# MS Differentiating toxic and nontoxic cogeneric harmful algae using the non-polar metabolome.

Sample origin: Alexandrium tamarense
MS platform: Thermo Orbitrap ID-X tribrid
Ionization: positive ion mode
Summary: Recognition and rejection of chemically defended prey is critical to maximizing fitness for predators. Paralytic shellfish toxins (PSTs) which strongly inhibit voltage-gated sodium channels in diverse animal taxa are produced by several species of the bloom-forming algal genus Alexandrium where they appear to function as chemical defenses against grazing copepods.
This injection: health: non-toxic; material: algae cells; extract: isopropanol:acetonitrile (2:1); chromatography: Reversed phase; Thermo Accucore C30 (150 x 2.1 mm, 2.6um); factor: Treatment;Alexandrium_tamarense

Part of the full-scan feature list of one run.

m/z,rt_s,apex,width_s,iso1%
747.560,200,9.3e5,4,-
1400.982,201,2.4e6,3,99
816.598,201,1.2e6,4,-
698.499,201,1.2e6,6,-
465.514,201,1.1e6,7,-
862.541,201,6.9e5,3,-
637.466,201,3.9e5,2,-
636.520,201,3.2e5,2,-
652.494,201,2.0e6,4,44
816.562,201,1.3e6,3,61
736.512,201,8.3e5,4,-
636.462,201,5.3e5,3,-
1235.846,201,3.6e5,2,-
745.487,202,8.6e5,3,49
928.599,202,5.6e5,5,-
1446.954,202,4.7e5,3,-
684.541,202,3.5e5,5,-
640.515,202,3.0e5,2,-
836.604,202,1.7e6,3,53
824.646,202,5.1e5,3,41
416.374,202,3.2e5,4,-
712.573,203,4.4e5,4,44
754.619,203,4.2e5,4,41
478.389,203,4.2e5,9,-
834.573,203,6.0e5,4,45
954.615,203,5.8e5,4,60
811.497,204,2.6e6,4,47
833.479,204,6.4e5,4,64
539.428,204,6.0e5,4,41
1595.049,204,3.7e5,3,74
562.504,204,9.7e5,4,30
604.551,204,5.4e5,4,50
1185.923,204,5.1e5,3,80
1068.668,204,4.9e5,3,46
734.750,204,4.1e5,5,51
456.489,204,3.6e5,4,-
859.539,204,3.4e5,3,52
441.453,205,2.9e6,5,31
470.504,205,2.3e6,4,26
1212.213,205,2.2e6,3,71
